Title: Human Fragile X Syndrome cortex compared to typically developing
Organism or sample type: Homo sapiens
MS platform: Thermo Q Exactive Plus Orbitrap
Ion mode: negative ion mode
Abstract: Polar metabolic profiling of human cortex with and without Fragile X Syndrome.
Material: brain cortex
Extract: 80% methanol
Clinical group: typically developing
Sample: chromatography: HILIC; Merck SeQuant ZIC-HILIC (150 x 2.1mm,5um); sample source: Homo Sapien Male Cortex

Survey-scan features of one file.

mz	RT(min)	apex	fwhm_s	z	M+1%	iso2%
296.870	9.99	1.0e5	8	-	-	-
96.972	9.99	9.7e4	9	-	-	-
237.902	9.99	9.0e4	7	-	-	-
132.964	9.99	8.7e4	10	-	-	-
349.022	9.99	8.4e4	11	-	-	-
535.038	9.99	7.7e4	9	1	22	-
294.029	9.99	7.1e4	19	-	-	-
315.958	9.99	7.0e4	7	-	-	-
199.001	9.99	6.9e4	40	-	-	-
182.996	9.99	5.9e4	23	-	-	-
261.008	9.99	5.3e4	14	-	-	-
329.021	9.99	5.3e4	10	-	-	-
506.992	9.99	5.1e4	20	-	-	-
238.899	9.99	5.0e4	9	-	-	-
148.006	9.99	4.9e4	9	-	-	-
263.475	9.99	4.8e4	6	-	-	-
133.030	9.99	4.8e4	10	-	-	-
429.944	9.99	3.7e4	7	-	-	-
88.996	9.99	3.5e4	11	-	-	-
78.951	9.99	3.1e4	6	-	-	-
315.880	9.99	3.1e4	7	-	-	-
394.931	9.99	2.9e4	4	-	-	-
397.080	9.99	1.4e5	11	-	-	-
255.913	9.99	8.4e4	7	1	29	-
121.028	10.01	3.3e5	52	-	-	-
316.954	10.01	2.7e5	7	1	8	-
379.069	10.01	1.7e5	10	1	11	-
176.943	10.01	1.1e5	13	-	-	-
527.958	10.01	8.5e4	21	1	34	29
133.002	10.01	6.7e4	13	-	-	-
163.024	10.01	5.3e4	23	-	-	-
517.087	10.01	5.2e4	9	-	-	-
336.887	10.01	5.0e4	19	-	-	-
479.092	10.01	5.0e4	15	-	-	-
226.996	10.01	4.9e4	14	-	-	-
367.010	10.01	4.8e4	10	-	-	-
225.984	10.01	4.8e4	13	-	-	-
96.938	10.01	4.3e4	9	-	-	-
695.077	10.01	3.7e4	9	-	-	-
415.076	10.01	3.7e4	9	-	-	-
286.053	10.01	3.4e4	10	-	-	-
253.924	10.01	3.3e4	4	-	-	-
213.143	10.01	3.2e4	23	-	-	-
365.053	10.01	7.9e4	11	-	-	-
318.989	10.01	6.5e4	7	-	-	-
593.124	10.01	3.5e4	7	-	-	-
337.023	10.01	3.5e4	9	-	-	-
521.106	10.01	3.4e4	14	-	-	-
473.067	10.01	3.1e4	6	-	-	-
181.059	10.03	2.9e5	19	-	-	-
105.018	10.03	2.8e5	16	-	-	-
219.036	10.03	1.8e5	19	-	-	-
298.046	10.03	1.7e5	17	-	-	-
159.029	10.03	1.1e5	20	-	-	-
362.996	10.03	9.6e4	10	-	-	-
89.020	10.03	7.7e4	9	-	-	-
381.085	10.03	7.4e4	9	-	-	-
78.955	10.03	7.2e4	10	-	-	-
159.077	10.03	7.2e4	11	-	-	-
235.013	10.03	6.6e4	16	-	-	-
453.076	10.03	5.7e4	13	-	-	-
312.891	10.03	5.1e4	11	-	-	-
349.977	10.03	5.1e4	8	-	-	-
482.102	10.03	4.8e4	19	-	-	-
139.006	10.03	4.6e4	16	-	-	-
228.010	10.03	3.9e4	17	-	-	-
153.091	10.03	3.7e4	7	-	-	-
378.956	10.03	3.7e4	10	-	-	-
259.141	10.03	3.6e4	11	-	-	-
396.083	10.03	3.5e4	11	-	-	-
126.055	10.03	3.4e4	7	-	-	-
300.979	10.04	2.8e5	9	1	8	-
284.023	10.04	1.3e5	10	-	-	-
399.041	10.04	1.0e5	9	-	-	-
314.966	10.04	9.4e4	11	-	-	-
323.079	10.04	6.6e4	9	-	-	-
433.011	10.04	6.2e4	9	-	-	-
235.913	10.04	4.9e4	11	-	-	-
449.153	10.04	4.3e4	10	-	-	-
378.073	10.04	3.8e4	10	-	-	-
299.003	10.04	3.8e4	19	-	-	-
418.005	10.04	3.6e4	17	-	-	-
396.979	10.04	3.2e4	16	-	-	-
252.924	10.06	2.6e5	10	-	-	-
99.007	10.06	2.0e5	17	-	-	-
285.050	10.06	2.0e5	16	-	-	-
96.008	10.06	1.7e5	7	-	-	-
260.125	10.06	1.7e5	10	-	-	-
175.946	10.06	1.5e5	13	-	-	-
205.052	10.06	1.1e5	16	-	-	-
156.935	10.06	6.0e4	11	-	-	-
176.950	10.06	5.1e4	10	-	-	-
124.039	10.06	4.6e4	7	-	-	-
178.977	10.06	4.4e4	10	-	-	-
250.039	10.06	4.1e4	16	-	-	-
276.084	10.06	3.9e4	11	-	-	-
603.193	10.06	3.1e4	11	-	-	-
373.035	10.06	3.1e4	11	-	-	-
300.019	10.06	3.0e4	17	-	-	-
394.068	10.06	2.2e5	11	-	-	-
500.093	10.06	6.6e4	15	-	-	-
355.034	10.06	5.6e4	10	-	-	-
473.082	10.06	3.0e4	9	-	-	-
125.023	10.08	3.3e5	21	1	15	-
319.044	10.08	2.6e5	17	1	13	-
225.061	10.08	9.8e4	13	-	-	-
185.056	10.08	9.8e4	11	-	-	-
194.022	10.08	8.1e4	16	-	-	-
235.991	10.08	6.0e4	14	-	-	-
120.011	10.08	5.9e4	11	-	-	-
216.051	10.08	4.3e4	14	-	-	-
274.141	10.09	2.9e5	13	1	17	-
555.155	10.09	1.2e5	9	1	27	-
383.100	10.09	9.2e4	13	1	18	-
554.159	10.09	7.0e4	9	-	-	-
201.037	10.11	2.8e5	17	-	-	-
141.018	10.11	2.1e5	17	-	-	-
113.023	10.11	1.1e5	16	-	-	-
97.028	10.11	8.6e4	17	-	-	-
581.210	10.11	6.3e4	12	-	-	-
83.012	10.11	5.7e4	21	-	-	-
439.098	10.11	5.0e4	13	-	-	-
438.985	10.11	3.6e4	14	-	-	-
426.065	10.11	3.5e4	15	-	-	-
299.015	10.11	2.7e5	19	-	-	-
547.169	10.11	1.5e5	7	1	23	-
401.075	10.11	5.9e4	10	-	-	-
380.133	10.11	5.8e4	13	-	-	-
349.054	10.11	4.2e4	18	-	-	-
602.223	10.11	3.5e4	13	-	-	-
444.088	10.11	3.4e4	13	-	-	-
234.062	10.11	3.2e4	13	-	-	-
282.021	10.11	3.2e4	19	-	-	-
361.007	10.13	3.6e5	10	1	12	-
236.988	10.13	2.4e5	17	-	-	-
96.008	10.13	2.4e5	4	-	-	-
246.073	10.13	1.8e5	14	1	11	-
239.017	10.13	1.4e5	14	-	-	-
282.034	10.13	1.3e5	9	-	-	-
445.083	10.13	1.2e5	9	1	17	-
221.012	10.13	1.1e5	13	-	-	-
112.039	10.13	9.6e4	17	-	-	-
360.011	10.13	9.4e4	10	-	-	-
177.040	10.13	8.8e4	14	-	-	-
217.029	10.13	8.6e4	9	-	-	-
292.098	10.13	8.1e4	11	-	-	-
104.034	10.13	7.1e4	13	-	-	-
285.087	10.13	6.4e4	21	-	-	-
439.085	10.13	5.9e4	14	-	-	-
143.034	10.13	5.2e4	17	-	-	-
546.173	10.13	4.6e4	9	-	-	-
485.098	10.13	3.2e4	20	2	55	-
285.094	10.13	2.9e4	9	-	-	-
195.050	10.15	3.0e5	21	-	-	-
145.061	10.15	3.0e5	13	-	-	-
215.032	10.15	2.1e5	10	-	-	-
162.048	10.15	1.6e5	17	-	-	-
289.116	10.15	1.3e5	16	-	-	-
124.006	10.15	9.4e4	19	-	-	-
346.126	10.15	6.9e4	13	-	-	-
149.008	10.15	4.2e4	9	-	-	-
220.178	10.15	3.7e4	5	-	-	-
263.475	10.15	3.7e4	9	-	-	-
127.050	10.15	3.4e4	14	-	-	-
398.132	10.15	3.2e4	13	-	-	-
375.100	10.16	4.9e4	13	-	-	-
203.103	10.18	9.7e4	13	-	-	-
173.008	10.18	6.5e4	14	-	-	-
114.018	10.18	5.0e4	13	-	-	-
393.081	10.18	4.0e4	22	-	-	-
171.040	10.18	3.7e4	10	-	-	-
94.029	10.18	3.2e4	26	-	-	-
221.033	10.18	3.0e4	11	-	-	-
306.113	10.18	2.3e5	11	-	-	-
332.110	10.18	6.7e4	20	-	-	-
465.151	10.18	3.3e4	14	-	-	-
152.985	10.20	3.4e5	17	-	-	-
143.107	10.20	2.8e5	289	-	-	-
406.183	10.20	1.6e5	15	-	-	-
341.109	10.20	8.2e4	19	-	-	-
148.043	10.20	4.7e4	68	-	-	-
262.963	10.20	4.7e4	13	-	-	-
103.058	10.20	3.3e4	42	-	-	-
271.105	10.20	3.2e4	16	-	-	-
305.088	10.20	3.2e5	26	-	-	-
528.181	10.20	1.6e5	14	1	28	-
550.163	10.20	3.4e4	10	-	-	-
115.075	10.22	2.9e5	53	-	-	-
96.008	10.22	2.7e5	6	-	-	-
75.007	10.22	1.7e5	34	-	-	-
118.050	10.22	3.9e4	20	-	-	-
286.070	10.23	6.9e4	17	-	-	-
109.040	10.25	1.5e5	16	-	-	-
303.070	10.25	1.1e5	24	-	-	-
241.083	10.25	8.8e4	24	1	13	-
182.045	10.25	6.1e4	27	-	-	-
241.059	10.25	6.1e4	22	-	-	-
110.035	10.25	4.8e4	4	-	-	-
182.996	10.25	4.7e4	16	-	-	-
166.065	10.25	3.7e4	11	-	-	-
